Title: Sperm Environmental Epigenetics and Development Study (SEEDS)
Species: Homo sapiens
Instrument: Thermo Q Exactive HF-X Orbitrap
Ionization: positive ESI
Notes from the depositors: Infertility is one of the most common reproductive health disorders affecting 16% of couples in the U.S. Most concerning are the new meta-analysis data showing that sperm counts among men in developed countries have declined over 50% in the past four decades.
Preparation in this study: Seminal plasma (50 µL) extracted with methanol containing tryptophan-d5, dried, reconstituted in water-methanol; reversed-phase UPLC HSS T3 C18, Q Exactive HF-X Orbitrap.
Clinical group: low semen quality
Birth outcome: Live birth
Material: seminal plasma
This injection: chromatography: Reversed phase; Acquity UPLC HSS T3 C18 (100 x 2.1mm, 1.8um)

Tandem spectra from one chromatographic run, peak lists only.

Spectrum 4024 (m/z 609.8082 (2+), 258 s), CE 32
101.0711 = 63; 129.1023 = 103; 187.1085 = 25; 226.1192 = 33; 239.1506 = 35;
240.1342 = 42; 244.1305 = 29; 272.1235 = 36; 355.1639 = 36; 465.2456 = 32;
465.7401 = 34; 477.2410 = 59; 552.2937 = 48; 576.3107 = 77; 600.8062 = 29;
601.2975 = 62; 601.7986 = 25; 609.8085 = 999; 691.3380 = 98; 692.3394 = 27;
819.4331 = 72; 947.4946 = 29

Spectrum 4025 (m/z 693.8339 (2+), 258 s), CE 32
101.0707 = 135; 110.0717 = 394; 129.1022 = 423; 195.0785 = 136; 226.1169 = 113;
306.1433 = 96; 337.1519 = 107; 571.2664 = 169; 576.3086 = 140; 619.7755 = 104;
628.7819 = 179; 629.2855 = 94; 631.7689 = 118; 640.7784 = 118; 675.2978 = 188;
675.7932 = 162; 676.2980 = 100; 684.2977 = 999; 684.7977 = 644; 685.3019 = 227;
688.3149 = 353; 688.6438 = 167

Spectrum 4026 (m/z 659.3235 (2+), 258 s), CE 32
101.0710 = 34; 102.0547 = 32; 110.0710 = 49; 129.1019 = 99; 141.0660 = 43;
159.0773 = 48; 175.1198 = 46; 187.0718 = 53; 239.1508 = 31; 355.1655 = 28;
390.2126 = 27; 489.2821 = 80; 508.7802 = 76; 566.2902 = 98; 566.7972 = 37;
604.2998 = 70; 649.7703 = 79; 650.2813 = 59; 650.8032 = 35; 659.3217 = 999;
732.3951 = 56; 860.4617 = 67

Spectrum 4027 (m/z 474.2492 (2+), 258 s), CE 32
72.0809 = 106; 83.0604 = 134; 84.0445 = 137; 84.0810 = 271; 101.0708 = 88;
110.0714 = 129; 129.1023 = 699; 187.1076 = 91; 216.0976 = 71; 222.1232 = 103;
239.1505 = 196; 240.1339 = 180; 355.1658 = 181; 390.2086 = 110; 465.2442 = 742;
465.7388 = 999; 466.2357 = 272; 474.2520 = 344; 477.2415 = 340; 576.3120 = 179;
691.3383 = 294; 692.3275 = 67

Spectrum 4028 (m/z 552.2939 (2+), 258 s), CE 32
84.0444 = 527; 84.0809 = 197; 101.0710 = 248; 102.0550 = 214; 110.0714 = 241;
129.1022 = 383; 130.0500 = 695; 147.0765 = 999; 181.0613 = 105; 199.0713 = 148;
217.0820 = 234; 226.1187 = 110; 234.1085 = 636; 239.1501 = 113; 240.1340 = 142;
337.1501 = 175; 355.1609 = 522; 383.1561 = 150; 576.2999 = 127; 704.3555 = 110;
754.3378 = 147; 853.4062 = 166

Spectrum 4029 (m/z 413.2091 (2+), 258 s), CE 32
72.0809 = 767; 84.0448 = 199; 84.0809 = 375; 86.0966 = 626; 88.0393 = 246;
110.0714 = 999; 129.1023 = 755; 141.1025 = 123; 156.0771 = 125; 156.1036 = 118;
159.0771 = 110; 183.1139 = 116; 201.1234 = 967; 240.1361 = 104; 301.1412 = 115;
337.1516 = 135; 355.1604 = 327; 429.2330 = 116; 436.2505 = 102; 474.5938 = 535;
474.9262 = 344; 475.2606 = 144

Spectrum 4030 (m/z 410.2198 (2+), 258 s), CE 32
70.0287 = 39; 70.0652 = 43; 72.0809 = 64; 84.0442 = 62; 84.0808 = 999;
85.0847 = 51; 86.0965 = 45; 101.0703 = 53; 101.1077 = 38; 110.0708 = 81;
112.0879 = 45; 129.1020 = 308; 156.0766 = 38; 187.1087 = 67; 209.0945 = 44;
216.0993 = 64; 390.2086 = 50; 401.7046 = 228; 410.2193 = 869; 477.2396 = 113;
576.3054 = 105; 691.3477 = 172

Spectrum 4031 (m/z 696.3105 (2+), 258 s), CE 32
110.0717 = 74; 129.1029 = 48; 337.1561 = 44; 451.2284 = 63; 574.2776 = 55;
613.7808 = 44; 622.7715 = 88; 623.2803 = 43; 631.7880 = 95; 632.2933 = 58;
643.6122 = 52; 643.7971 = 51; 651.2532 = 58; 651.7643 = 52; 660.2761 = 112;
660.7739 = 72; 669.2786 = 104; 678.2864 = 110; 678.7880 = 85; 687.2944 = 250;
687.7957 = 157; 696.3134 = 999

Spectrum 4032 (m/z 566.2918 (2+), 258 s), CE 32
84.0446 = 238; 84.0808 = 230; 101.0708 = 145; 110.0714 = 202; 128.0709 = 119;
129.1027 = 344; 130.0502 = 73; 175.1192 = 69; 201.1246 = 80; 226.1204 = 111;
240.1323 = 67; 355.1644 = 71; 390.2125 = 96; 508.7853 = 93; 556.7435 = 122;
557.7698 = 87; 566.2916 = 999; 591.2968 = 119; 604.3171 = 72; 702.8508 = 267;
703.3419 = 196; 732.3947 = 91

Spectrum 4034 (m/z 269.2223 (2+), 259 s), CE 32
58.0654 = 244; 84.0810 = 283; 112.1124 = 318; 136.0760 = 57; 165.1333 = 51;
174.1384 = 47; 207.1383 = 57; 214.1691 = 73; 223.1712 = 72; 242.6996 = 69;
251.7043 = 256; 252.2063 = 79; 260.2124 = 129; 260.7093 = 999; 261.2105 = 288;
269.2224 = 985; 319.2224 = 46; 391.2932 = 67; 392.2859 = 50; 409.3062 = 197;
410.3077 = 44; 480.3776 = 76

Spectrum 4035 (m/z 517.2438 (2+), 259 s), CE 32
72.0810 = 408; 84.0443 = 475; 84.0812 = 246; 102.0550 = 445; 106.0493 = 248;
110.0715 = 920; 116.0702 = 230; 129.1021 = 339; 136.0754 = 937; 141.0659 = 225;
159.0763 = 367; 187.0726 = 332; 491.9009 = 590; 492.2320 = 455; 505.2614 = 681;
510.9020 = 999; 511.2379 = 840; 511.5682 = 295; 615.3075 = 253; 665.8314 = 235;
679.8254 = 464; 680.3240 = 436

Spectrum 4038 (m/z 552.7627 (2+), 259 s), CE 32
84.0444 = 464; 84.0810 = 166; 101.0710 = 205; 102.0550 = 211; 110.0717 = 180;
129.1023 = 335; 130.0499 = 623; 147.0766 = 999; 181.0617 = 101; 199.0702 = 130;
217.0819 = 229; 234.1086 = 633; 239.1507 = 105; 240.1346 = 123; 337.1493 = 149;
355.1610 = 514; 383.1564 = 124; 511.2110 = 96; 576.2955 = 122; 704.3591 = 114;
754.3367 = 158; 853.4044 = 203

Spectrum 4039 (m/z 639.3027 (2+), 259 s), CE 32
101.0712 = 719; 102.0549 = 291; 106.0499 = 488; 129.1023 = 689; 175.0716 = 398;
181.0614 = 346; 193.0822 = 999; 199.0716 = 328; 216.0979 = 678; 226.0794 = 792;
283.1033 = 362; 301.1145 = 324; 303.1281 = 327; 336.1673 = 528; 337.1519 = 809;
354.1764 = 430; 355.1637 = 303; 382.1728 = 382; 639.3030 = 291; 753.3511 = 280;
852.4241 = 322; 870.4301 = 264

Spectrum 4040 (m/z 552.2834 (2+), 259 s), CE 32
84.0445 = 483; 84.0809 = 147; 101.0709 = 207; 102.0549 = 183; 110.0715 = 213;
129.1023 = 289; 130.0502 = 578; 147.0766 = 932; 199.0711 = 144; 217.0819 = 253;
226.1189 = 107; 234.1082 = 611; 240.1346 = 129; 284.0870 = 115; 337.1494 = 167;
355.1608 = 575; 383.1562 = 168; 552.2853 = 999; 576.2979 = 165; 704.3567 = 160;
754.3356 = 192; 853.4024 = 223

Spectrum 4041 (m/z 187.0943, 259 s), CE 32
70.9950 = 13; 80.9454 = 91; 98.9559 = 13; 113.9454 = 11; 116.9664 = 43;
127.0580 = 23; 130.9823 = 28; 131.9533 = 27; 136.9303 = 16; 144.9979 = 47;
154.9418 = 16; 154.9829 = 61; 159.0143 = 17; 159.9848 = 43; 172.9924 = 214;
187.0941 = 999

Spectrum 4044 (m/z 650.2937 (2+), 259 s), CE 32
101.0710 = 31; 102.0551 = 36; 129.1021 = 38; 181.0607 = 31; 193.0822 = 25;
199.0707 = 30; 226.0801 = 70; 283.1024 = 30; 301.1146 = 29; 336.1665 = 28;
337.1513 = 51; 354.1772 = 24; 430.1511 = 33; 529.2252 = 69; 632.7853 = 24;
641.2889 = 184; 641.7885 = 147; 642.2824 = 23; 644.2460 = 25; 650.2936 = 999;
772.3427 = 26; 900.3999 = 44

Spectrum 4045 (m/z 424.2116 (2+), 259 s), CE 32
60.0448 = 130; 70.0290 = 204; 72.0808 = 999; 84.0444 = 208; 84.0814 = 280;
86.0965 = 138; 101.0706 = 122; 106.0501 = 566; 110.0717 = 447; 129.1025 = 533;
145.0600 = 115; 156.0771 = 148; 201.1234 = 205; 226.1190 = 212; 239.1481 = 150;
240.1364 = 161; 244.1308 = 143; 272.1264 = 115; 357.6942 = 178; 424.2139 = 139;
576.2927 = 137; 643.3059 = 160

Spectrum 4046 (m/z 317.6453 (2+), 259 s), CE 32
56.0498 = 290; 72.0808 = 250; 74.0601 = 999; 84.0445 = 597; 110.0716 = 703;
134.0453 = 227; 136.0760 = 142; 158.0928 = 328; 166.0596 = 207; 186.0866 = 220;
209.1393 = 187; 228.1141 = 122; 237.1282 = 297; 273.1374 = 157; 284.1022 = 209;
301.1298 = 863; 308.6401 = 144; 317.6425 = 228; 370.1708 = 226; 400.2012 = 224;
402.1790 = 141; 533.2357 = 352

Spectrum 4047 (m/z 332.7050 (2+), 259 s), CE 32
72.0808 = 304; 110.0716 = 526; 114.1025 = 267; 120.0799 = 64; 156.0767 = 341;
218.8711 = 114; 258.1851 = 75; 287.7077 = 218; 288.2063 = 86; 310.7101 = 999;
311.2104 = 343; 315.1966 = 90; 399.6972 = 88; 447.3428 = 75; 465.3395 = 118

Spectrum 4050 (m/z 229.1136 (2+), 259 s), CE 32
70.0653 = 42; 103.0541 = 40; 110.0714 = 142; 120.0809 = 999; 121.0843 = 67;
166.0613 = 76; 213.0984 = 197; 223.0827 = 108; 235.1188 = 155; 292.1401 = 82;
310.1507 = 99

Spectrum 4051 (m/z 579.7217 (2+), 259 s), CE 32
84.0448 = 241; 84.0810 = 241; 86.0966 = 226; 101.0717 = 120; 110.0715 = 999;
129.1022 = 263; 130.0502 = 166; 147.0757 = 234; 156.0769 = 297; 158.0941 = 102;
201.1237 = 533; 234.1087 = 162; 497.6982 = 146; 506.2184 = 128; 519.2015 = 155;
538.9565 = 100; 557.2399 = 143; 561.6349 = 603; 561.9726 = 670; 562.3268 = 220;
570.7175 = 496; 571.2222 = 187

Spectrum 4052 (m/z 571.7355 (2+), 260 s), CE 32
84.0445 = 349; 84.0809 = 207; 86.0967 = 154; 101.0714 = 194; 102.0553 = 101;
110.0714 = 369; 129.1020 = 450; 130.0511 = 109; 147.0775 = 121; 216.0988 = 129;
441.1888 = 134; 449.7012 = 414; 498.2242 = 121; 498.7051 = 210; 507.2097 = 220;
507.7107 = 156; 535.9455 = 138; 549.2347 = 108; 553.7223 = 117; 554.2228 = 178;
562.7314 = 999; 563.2303 = 578

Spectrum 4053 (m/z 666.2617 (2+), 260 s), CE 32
101.0711 = 319; 110.0715 = 615; 129.1023 = 999; 130.0491 = 204; 147.0769 = 224;
195.0788 = 184; 239.1507 = 183; 337.1510 = 252; 355.1611 = 621; 356.1666 = 173;
477.2434 = 209; 576.3163 = 354; 594.9515 = 224; 595.2872 = 169; 656.8108 = 243;
657.2615 = 510; 657.7709 = 252; 659.6375 = 236; 659.9731 = 344; 660.3018 = 175;
691.3287 = 329; 819.4227 = 250

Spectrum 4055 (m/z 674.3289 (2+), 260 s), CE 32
101.0710 = 47; 129.1021 = 104; 216.0977 = 28; 226.1206 = 24; 239.1496 = 25;
240.1346 = 33; 337.1525 = 32; 355.1625 = 97; 373.1785 = 28; 465.7395 = 23;
477.2447 = 52; 489.2736 = 25; 552.2946 = 95; 552.7972 = 33; 576.3101 = 102;
609.8074 = 38; 665.3246 = 242; 665.8238 = 143; 674.3276 = 999; 691.3382 = 97;
819.4332 = 71; 947.4949 = 52

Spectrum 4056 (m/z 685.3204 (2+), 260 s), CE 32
108.7805 = 59; 110.0705 = 126; 129.1013 = 97; 139.2166 = 58; 244.6739 = 64;
302.8220 = 90; 348.6582 = 64; 410.9902 = 81; 676.2830 = 109; 685.3234 = 999;
983.3811 = 75

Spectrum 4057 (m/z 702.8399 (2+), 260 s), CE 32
101.0712 = 28; 129.1025 = 73; 141.0660 = 36; 159.0766 = 39; 187.0724 = 28;
239.1511 = 26; 240.1339 = 29; 355.1624 = 39; 390.2062 = 22; 465.2443 = 22;
477.2430 = 50; 552.2933 = 88; 552.7957 = 39; 576.3123 = 80; 609.8075 = 94;
610.3066 = 47; 691.3369 = 90; 693.8333 = 29; 694.3224 = 22; 702.8416 = 999;
819.4342 = 65; 947.4971 = 55

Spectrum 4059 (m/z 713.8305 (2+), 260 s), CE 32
101.0710 = 16; 129.1021 = 34; 141.0648 = 17; 324.0813 = 21; 519.7705 = 42;
550.2610 = 18; 563.2854 = 174; 563.7860 = 62; 576.3109 = 46; 577.2868 = 32;
611.7874 = 19; 612.2900 = 19; 620.7992 = 111; 621.2969 = 45; 661.3043 = 16;
670.3184 = 44; 670.8120 = 26; 696.3142 = 21; 704.8276 = 37; 705.3200 = 32;
713.8334 = 999; 851.3574 = 26

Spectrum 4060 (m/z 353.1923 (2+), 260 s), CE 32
60.0447 = 637; 84.0444 = 102; 84.0808 = 331; 86.0964 = 270; 102.0549 = 64;
105.0660 = 671; 129.1025 = 999; 132.1020 = 117; 181.0607 = 215; 203.1027 = 64;
216.0979 = 373; 240.1352 = 170; 260.1966 = 308; 300.6730 = 93; 321.1637 = 111;
335.6715 = 128; 344.1879 = 180; 344.6797 = 179; 353.1879 = 109; 490.2883 = 384;
491.2897 = 71; 601.3211 = 74

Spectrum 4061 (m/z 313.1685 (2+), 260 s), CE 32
56.0498 = 149; 70.0654 = 255; 74.0601 = 999; 84.0446 = 240; 91.0544 = 128;
110.0715 = 953; 116.0703 = 122; 143.0815 = 106; 161.0924 = 320; 187.1080 = 532;
189.0865 = 143; 234.1223 = 97; 251.1508 = 312; 281.0498 = 185; 282.1499 = 97;
283.0290 = 72; 299.0624 = 764; 320.1718 = 163; 324.1682 = 92; 338.1832 = 276;
437.2556 = 96; 524.2827 = 214

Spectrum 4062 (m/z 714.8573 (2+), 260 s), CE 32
101.0708 = 189; 110.0715 = 279; 129.1023 = 359; 147.0768 = 263; 324.0804 = 187;
519.7695 = 183; 520.2703 = 257; 563.2853 = 558; 563.7858 = 999; 564.2858 = 298;
576.3090 = 259; 577.2977 = 204; 577.7812 = 196; 612.2902 = 192; 620.7986 = 312;
621.3001 = 784; 621.8044 = 313; 670.8176 = 377; 697.3029 = 177; 705.3301 = 306;
705.8206 = 464; 706.3161 = 195

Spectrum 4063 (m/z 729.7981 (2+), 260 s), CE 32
112.0877 = 57; 129.1022 = 87; 477.2417 = 111; 576.3163 = 76; 579.2556 = 74;
627.7625 = 63; 636.7699 = 81; 676.3025 = 70; 676.8068 = 56; 677.2810 = 88;
677.7708 = 56; 698.2931 = 84; 698.8026 = 62; 702.7884 = 70; 703.2776 = 61;
707.3016 = 62; 711.7910 = 128; 712.2812 = 84; 720.3227 = 117; 720.7952 = 509;
721.2834 = 230; 729.8011 = 999

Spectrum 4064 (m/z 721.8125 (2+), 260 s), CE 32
112.0872 = 21; 129.1025 = 28; 548.2207 = 27; 571.2679 = 60; 571.7675 = 18;
576.2994 = 37; 619.7805 = 30; 620.2743 = 25; 628.7807 = 90; 629.2814 = 35;
639.2764 = 18; 660.2864 = 23; 669.2921 = 40; 669.7953 = 21; 678.3036 = 18;
691.3304 = 23; 697.8157 = 21; 703.8091 = 32; 704.2989 = 40; 712.8112 = 217;
713.3002 = 112; 721.8165 = 999

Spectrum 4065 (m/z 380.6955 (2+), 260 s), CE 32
55.0543 = 63; 72.0809 = 999; 84.0447 = 233; 84.0812 = 74; 102.0543 = 151;
112.0866 = 56; 129.1022 = 153; 130.0504 = 58; 201.1235 = 294; 229.1182 = 185;
239.1525 = 57; 302.8122 = 68; 380.6959 = 54; 489.6873 = 54; 532.2731 = 375;
533.2775 = 71; 661.3068 = 149

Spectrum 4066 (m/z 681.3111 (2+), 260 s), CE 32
110.0717 = 999; 113.4373 = 313; 129.1018 = 474; 400.1795 = 350

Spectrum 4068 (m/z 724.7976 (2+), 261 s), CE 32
451.2287 = 229; 631.7872 = 412; 642.2814 = 234; 651.2881 = 213; 670.7618 = 274;
671.2733 = 202; 672.3000 = 320; 679.7723 = 542; 680.2681 = 330; 688.7784 = 733;
689.2714 = 441; 697.3109 = 216; 697.7857 = 747; 698.2811 = 510; 705.8159 = 294;
706.3144 = 258; 706.7894 = 713; 707.2888 = 407; 714.8286 = 632; 715.3226 = 379;
715.8064 = 999; 716.3001 = 589

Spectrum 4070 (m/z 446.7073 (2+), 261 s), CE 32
70.0655 = 468; 72.0813 = 663; 84.0807 = 769; 85.1192 = 341; 110.0721 = 999;
163.9027 = 355; 535.5781 = 346

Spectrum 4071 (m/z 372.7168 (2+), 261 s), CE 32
70.0649 = 596; 72.0810 = 662; 83.0604 = 224; 84.0446 = 763; 84.0806 = 415;
86.0961 = 252; 101.0712 = 252; 112.0883 = 529; 129.0657 = 393; 129.1021 = 936;
209.0918 = 249; 222.1241 = 373; 226.1186 = 629; 227.1200 = 301; 240.1394 = 251;
244.1335 = 227; 268.1413 = 312; 272.1264 = 290; 286.1507 = 999; 354.1806 = 348;
355.1680 = 856; 356.1605 = 280

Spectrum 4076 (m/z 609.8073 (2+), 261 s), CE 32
101.0711 = 84; 129.1023 = 113; 173.0559 = 29; 226.1184 = 33; 239.1503 = 43;
240.1344 = 41; 244.1294 = 31; 272.1241 = 42; 355.1651 = 38; 465.2458 = 34;
465.7375 = 39; 477.2431 = 64; 552.2941 = 54; 552.7963 = 30; 576.3097 = 84;
600.8028 = 36; 601.2946 = 66; 601.7910 = 31; 609.8082 = 999; 691.3374 = 115;
819.4305 = 84; 947.5012 = 39

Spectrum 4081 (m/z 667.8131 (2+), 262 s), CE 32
101.0711 = 639; 105.0661 = 297; 106.0501 = 500; 129.1024 = 674; 141.0660 = 442;
159.0766 = 595; 172.0718 = 428; 175.0715 = 449; 187.0717 = 660; 193.0819 = 999;
216.0981 = 773; 226.1221 = 291; 239.1503 = 315; 240.1357 = 344; 271.1399 = 311;
303.1295 = 429; 355.1634 = 293; 412.1824 = 374; 615.2934 = 430; 658.8073 = 339;
667.8135 = 442; 927.4554 = 588

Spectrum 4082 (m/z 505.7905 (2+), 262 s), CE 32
70.0653 = 34; 84.0808 = 137; 116.0707 = 87; 129.1024 = 330; 197.1040 = 26;
214.1249 = 23; 222.1241 = 39; 240.1326 = 35; 279.1453 = 17; 386.2249 = 38;
391.7152 = 25; 434.2603 = 43; 434.7650 = 17; 442.2779 = 78; 448.2586 = 33;
457.2668 = 26; 496.7885 = 28; 497.2809 = 18; 505.7914 = 999; 570.3700 = 25;
657.4001 = 22; 771.4466 = 43

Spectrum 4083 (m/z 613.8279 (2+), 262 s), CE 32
129.1024 = 246; 141.1023 = 14; 157.0967 = 16; 185.0925 = 28; 197.1031 = 22;
214.1250 = 19; 216.1338 = 16; 222.1237 = 31; 235.0927 = 21; 240.1342 = 34;
279.1458 = 16; 332.1448 = 61; 494.2665 = 23; 549.3090 = 23; 604.8241 = 32;
605.3188 = 24; 613.8293 = 999; 658.3531 = 66; 659.3546 = 18; 786.4471 = 21;
867.5167 = 15; 987.5226 = 22

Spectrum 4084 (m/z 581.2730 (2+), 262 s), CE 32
84.0444 = 366; 84.0808 = 187; 101.0710 = 172; 102.0550 = 260; 124.0394 = 126;
129.1023 = 298; 130.0500 = 631; 141.0659 = 439; 147.0765 = 999; 159.0765 = 539;
187.0718 = 353; 217.0819 = 209; 226.1190 = 132; 234.1084 = 758; 239.1502 = 132;
240.1339 = 153; 355.1609 = 166; 488.2406 = 166; 576.2976 = 146; 581.2734 = 249;
704.3582 = 164; 928.4390 = 185

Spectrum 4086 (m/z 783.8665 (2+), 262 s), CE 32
477.2414 = 173; 576.3105 = 224; 691.3380 = 208; 702.8382 = 134; 714.8408 = 218;
715.3403 = 158; 726.8428 = 213; 735.8465 = 191; 736.3406 = 119; 741.8488 = 297;
742.3404 = 193; 747.8481 = 337; 748.3383 = 213; 756.8545 = 586; 757.3459 = 381;
757.8342 = 114; 765.8587 = 268; 766.3492 = 198; 774.8548 = 999; 775.3582 = 677;
775.8508 = 190; 783.8723 = 345

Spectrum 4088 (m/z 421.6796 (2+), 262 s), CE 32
70.0655 = 145; 72.0808 = 247; 84.0445 = 368; 84.0809 = 588; 102.0551 = 128;
129.1024 = 999; 154.0499 = 140; 222.1243 = 90; 240.1348 = 160; 355.1578 = 87;
363.1799 = 109; 373.1767 = 153; 379.1881 = 263; 390.2063 = 100; 406.1968 = 145;
407.1656 = 88; 410.1961 = 92; 412.2007 = 213; 416.2002 = 457; 416.5329 = 179;
498.2309 = 94; 513.2417 = 219

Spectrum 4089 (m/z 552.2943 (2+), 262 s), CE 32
84.0444 = 119; 84.0808 = 99; 101.0710 = 206; 129.1024 = 452; 130.0500 = 43;
147.0770 = 62; 157.0971 = 77; 187.1086 = 39; 234.1094 = 48; 239.1499 = 68;
240.1339 = 87; 285.1586 = 35; 355.1627 = 66; 465.2463 = 52; 465.7379 = 76;
474.2449 = 40; 477.2399 = 86; 552.2936 = 999; 576.3098 = 109; 691.3383 = 154;
692.3448 = 38; 819.4324 = 80

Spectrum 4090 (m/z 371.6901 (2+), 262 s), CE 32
72.0809 = 306; 83.0604 = 192; 84.0445 = 956; 84.0806 = 186; 86.0967 = 430;
101.0711 = 140; 127.0510 = 112; 128.0816 = 214; 129.0661 = 856; 129.1019 = 387;
132.1020 = 505; 195.0750 = 210; 197.1288 = 198; 211.1198 = 121; 212.1008 = 389;
223.0712 = 115; 226.1182 = 490; 240.0962 = 999; 241.1020 = 113; 243.1325 = 311;
354.1744 = 301; 355.1655 = 129

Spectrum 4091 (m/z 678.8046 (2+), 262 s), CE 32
101.0711 = 23; 102.0551 = 23; 106.0502 = 21; 124.0395 = 17; 129.1024 = 18;
141.0660 = 49; 159.0767 = 67; 172.0719 = 27; 187.0719 = 47; 193.0819 = 21;
358.1365 = 18; 412.1830 = 18; 430.1521 = 24; 529.2239 = 46; 585.7723 = 31;
644.2488 = 18; 669.7952 = 22; 670.2924 = 36; 678.8052 = 999; 772.3406 = 18;
850.3734 = 24; 900.4030 = 25

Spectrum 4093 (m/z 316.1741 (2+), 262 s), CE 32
55.0547 = 100; 70.0655 = 206; 72.0810 = 999; 84.0445 = 101; 84.0808 = 141;
129.1032 = 170; 138.3275 = 78; 188.7108 = 78; 201.1210 = 198; 219.9328 = 86;
302.7787 = 80; 403.2287 = 493; 532.2706 = 336

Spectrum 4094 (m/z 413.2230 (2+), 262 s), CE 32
60.0450 = 345; 70.0290 = 339; 70.0654 = 294; 72.0808 = 576; 84.0446 = 889;
84.0806 = 663; 86.0963 = 502; 88.0392 = 226; 101.0718 = 304; 102.0556 = 364;
110.0716 = 999; 129.1023 = 925; 141.0658 = 722; 145.0624 = 213; 156.0779 = 277;
159.0763 = 704; 171.1140 = 536; 187.0729 = 323; 201.1235 = 677; 240.1350 = 227;
282.1459 = 307; 395.2061 = 388

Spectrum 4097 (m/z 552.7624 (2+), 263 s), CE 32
84.0444 = 284; 84.0808 = 211; 101.0711 = 466; 129.1024 = 999; 130.0501 = 159;
147.0768 = 237; 157.0969 = 171; 216.0974 = 88; 234.1084 = 141; 239.1506 = 149;
240.1345 = 163; 285.1574 = 84; 337.1517 = 88; 355.1624 = 209; 465.2437 = 130;
465.7394 = 152; 477.2430 = 158; 543.7789 = 76; 576.3098 = 225; 691.3372 = 296;
692.3455 = 85; 819.4336 = 164

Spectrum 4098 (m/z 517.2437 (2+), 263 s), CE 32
72.0809 = 999; 84.0446 = 409; 84.0809 = 420; 101.0709 = 221; 102.0551 = 443;
106.0499 = 546; 116.0710 = 213; 124.0399 = 223; 129.1025 = 881; 141.0659 = 713;
159.0769 = 954; 187.0717 = 639; 240.1338 = 283; 244.1312 = 192; 272.1242 = 175;
355.1622 = 200; 450.7264 = 510; 451.2251 = 199; 468.2633 = 241; 576.3135 = 179;
829.3875 = 179; 847.4254 = 214

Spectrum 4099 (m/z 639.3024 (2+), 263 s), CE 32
101.0713 = 331; 102.0547 = 164; 110.0716 = 999; 129.0673 = 187; 129.1025 = 829;
147.0768 = 201; 175.0720 = 206; 181.0636 = 193; 193.0836 = 407; 199.1460 = 174;
209.1298 = 191; 216.0991 = 443; 226.0793 = 212; 303.1270 = 176; 336.1714 = 156;
337.1503 = 398; 354.1747 = 204; 355.1645 = 204; 630.7814 = 240; 631.2791 = 171;
632.6395 = 289; 870.4526 = 181

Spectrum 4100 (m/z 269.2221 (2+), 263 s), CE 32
58.0654 = 265; 70.0649 = 57; 84.0446 = 75; 84.0807 = 342; 112.1124 = 344;
136.0769 = 75; 141.1022 = 129; 207.1374 = 62; 214.1680 = 66; 223.1724 = 70;
242.6991 = 87; 251.7033 = 311; 252.2044 = 89; 260.2115 = 156; 260.7093 = 802;
261.2121 = 273; 269.2219 = 999; 301.2181 = 50; 391.2910 = 65; 409.3003 = 195;
410.3094 = 62; 480.3735 = 83

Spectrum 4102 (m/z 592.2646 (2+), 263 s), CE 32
84.0445 = 91; 102.0552 = 64; 129.1024 = 40; 130.0500 = 100; 141.0661 = 126;
147.0767 = 117; 159.0768 = 124; 187.0720 = 72; 234.1083 = 49; 256.0912 = 47;
324.0815 = 54; 355.1586 = 82; 441.7175 = 65; 499.2318 = 157; 499.7319 = 59;
550.2595 = 40; 583.2639 = 40; 583.7550 = 41; 592.2646 = 999; 726.3455 = 39;
851.3752 = 37; 997.4633 = 56

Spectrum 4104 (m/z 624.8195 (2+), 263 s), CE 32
129.1024 = 49; 156.1886 = 8; 156.2218 = 6; 240.1335 = 7; 332.1483 = 7;
354.1221 = 15; 467.2165 = 7; 542.7841 = 6; 551.2963 = 8; 551.7886 = 10;
560.2978 = 92; 560.7990 = 39; 607.3089 = 6; 609.8198 = 6; 615.8178 = 25;
616.3092 = 45; 616.8051 = 19; 624.8201 = 999; 663.2983 = 7; 782.4380 = 6;
872.4803 = 10; 1226.6591 = 8

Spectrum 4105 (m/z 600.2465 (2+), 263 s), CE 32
84.0446 = 76; 101.0710 = 38; 130.0497 = 40; 141.0661 = 58; 147.0766 = 38;
159.0769 = 47; 234.1087 = 38; 376.6640 = 51; 385.6700 = 42; 434.1711 = 51;
441.1883 = 91; 449.7009 = 247; 450.2026 = 76; 498.2133 = 42; 498.7019 = 73;
507.2155 = 242; 507.7143 = 97; 536.2193 = 45; 582.7309 = 56; 591.2436 = 110;
591.7380 = 126; 600.2476 = 999

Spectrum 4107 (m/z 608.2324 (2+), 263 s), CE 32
84.0444 = 224; 102.0551 = 117; 129.1027 = 143; 130.0501 = 256; 141.0658 = 164;
147.0766 = 354; 159.0764 = 209; 187.0711 = 162; 234.1086 = 284; 398.6630 = 95;
457.6867 = 150; 458.1884 = 101; 515.1983 = 181; 519.7201 = 98; 534.7234 = 304;
535.2179 = 257; 556.7197 = 390; 557.2209 = 178; 590.7137 = 133; 599.2266 = 371;
599.7259 = 212; 608.2326 = 999

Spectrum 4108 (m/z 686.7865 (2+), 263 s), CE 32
101.0713 = 17; 129.1024 = 45; 141.0659 = 17; 159.0772 = 16; 216.0986 = 23;
239.1528 = 29; 240.1367 = 17; 433.6684 = 20; 590.7506 = 25; 591.2548 = 20;
593.7568 = 36; 625.2511 = 22; 634.2673 = 28; 634.7652 = 22; 643.2772 = 37;
643.7717 = 19; 655.7885 = 26; 669.2917 = 24; 671.7812 = 23; 677.7847 = 82;
678.2787 = 64; 686.7875 = 999

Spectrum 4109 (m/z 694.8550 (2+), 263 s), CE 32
129.1023 = 267; 332.1440 = 116; 613.8297 = 184; 614.3241 = 90; 625.8286 = 763;
626.3279 = 407; 634.8331 = 150; 635.3331 = 85; 642.2632 = 97; 646.8364 = 182;
647.3387 = 129; 652.8347 = 335; 653.3367 = 214; 658.3677 = 138; 658.8337 = 329;
659.3387 = 230; 667.8394 = 661; 668.3397 = 322; 676.8427 = 241; 677.3367 = 145;
685.8505 = 999; 686.3476 = 542

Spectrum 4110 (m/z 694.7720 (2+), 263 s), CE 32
129.1023 = 270; 332.1463 = 170; 613.8290 = 180; 625.8297 = 860; 626.3266 = 300;
634.8375 = 137; 642.2480 = 87; 646.8395 = 225; 647.3276 = 87; 652.8336 = 394;
653.3398 = 140; 658.3568 = 146; 658.8352 = 350; 659.3348 = 180; 667.8386 = 630;
668.3388 = 328; 676.8447 = 287; 677.3335 = 116; 685.8500 = 999; 686.3442 = 441;
884.3998 = 116; 884.8584 = 102

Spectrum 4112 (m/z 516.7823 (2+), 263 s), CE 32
72.0807 = 33; 84.0443 = 17; 84.0809 = 38; 86.0964 = 13; 102.0551 = 13;
110.0715 = 13; 112.0874 = 16; 116.0707 = 45; 129.1026 = 76; 141.0653 = 23;
159.0760 = 25; 187.0716 = 17; 240.1339 = 13; 402.7061 = 20; 450.7282 = 19;
468.2567 = 45; 468.7597 = 13; 494.8992 = 15; 507.7761 = 16; 508.2729 = 33;
516.7823 = 999; 1010.5715 = 22

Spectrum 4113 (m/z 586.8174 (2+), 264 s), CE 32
84.0441 = 170; 84.0806 = 253; 86.0962 = 116; 110.0710 = 171; 116.0708 = 228;
129.1024 = 474; 442.2759 = 174; 505.7884 = 165; 517.7916 = 999; 518.2947 = 447;
538.7943 = 289; 539.2866 = 115; 544.7971 = 500; 545.2922 = 185; 550.7947 = 410;
551.2931 = 177; 559.8013 = 767; 560.2994 = 432; 568.8079 = 285; 569.2968 = 153;
577.8126 = 927; 578.3115 = 532

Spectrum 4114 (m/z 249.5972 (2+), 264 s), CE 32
72.0809 = 52; 84.0444 = 124; 90.9478 = 63; 118.9433 = 49; 130.9790 = 51;
154.0579 = 151; 163.0622 = 126; 167.5633 = 90; 171.0801 = 99; 171.9821 = 59;
174.9348 = 83; 176.5690 = 161; 184.5835 = 59; 189.9942 = 60; 212.5976 = 87;
226.5948 = 999; 227.0949 = 185; 232.0759 = 53; 236.0007 = 82; 240.5936 = 57;
249.5972 = 383; 369.1454 = 57
